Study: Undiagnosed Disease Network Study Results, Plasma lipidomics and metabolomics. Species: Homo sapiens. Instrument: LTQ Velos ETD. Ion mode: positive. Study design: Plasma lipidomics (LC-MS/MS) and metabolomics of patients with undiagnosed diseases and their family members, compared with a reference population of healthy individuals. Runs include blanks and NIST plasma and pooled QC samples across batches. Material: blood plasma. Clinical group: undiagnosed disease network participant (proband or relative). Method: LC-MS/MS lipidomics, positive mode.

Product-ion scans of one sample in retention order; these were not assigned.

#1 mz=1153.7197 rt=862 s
strong (>30%): 1069.2886 1068.4425 1109.6169 1071.6597 1093.6327 704.4783
medium (5-30%): 1007.5413 1135.5400 546.0717 981.7158

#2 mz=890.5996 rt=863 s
strong (>30%): 808.5756 805.5531
medium (5-30%): 672.3526 830.6960 831.7303 832.7227 807.6721 873.7490 872.7575 723.6924

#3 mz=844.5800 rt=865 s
strong (>30%): 785.7452 759.1152
medium (5-30%): 786.4921 743.4208 827.6623 644.2296 503.8429 749.1263 724.6019 783.2405

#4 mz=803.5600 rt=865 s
strong (>30%): 219.1514 220.1306 786.5779
medium (5-30%): 221.1161 785.7914 730.3611 203.0955

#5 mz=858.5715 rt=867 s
strong (>30%): 640.2728 776.3342 840.6425 773.3587 798.4984 799.5995 815.4850 675.6546 822.5682 422.1247

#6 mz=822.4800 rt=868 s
strong (>30%): 766.4747 604.3361
medium (5-30%): 763.5972 548.3844 762.6111 386.2356

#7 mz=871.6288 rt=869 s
strong (>30%): 786.4918 219.0947 812.5432 871.6237
medium (5-30%): 811.3413 853.5752 728.4079 789.5046 787.2980 813.4712

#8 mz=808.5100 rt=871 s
strong (>30%): 808.5140 370.1738 589.3439 371.1770
medium (5-30%): 152.0067 588.3405 241.1564 219.1745 590.3464 220.1778

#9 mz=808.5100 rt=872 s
strong (>30%): 589.3961 370.1669 588.3609 371.1702
medium (5-30%): 590.3787 241.1493 372.1884
weak (<5%): 242.1640 749.5336

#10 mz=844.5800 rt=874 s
strong (>30%): 724.4167 502.5117 520.4304 786.5279 785.4747 264.1899 762.4431 826.4825 784.6730
medium (5-30%): 759.4495

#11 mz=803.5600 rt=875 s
strong (>30%): 184.0731 219.1744 220.1777
medium (5-30%): 662.4469 538.4619 185.0768 221.1831 721.5274 128.9528 239.0432

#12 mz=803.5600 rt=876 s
strong (>30%): 219.1741 220.1637 721.5620 785.6817 786.6490
medium (5-30%): 221.2589 745.6663 719.5208 204.1117 730.4432
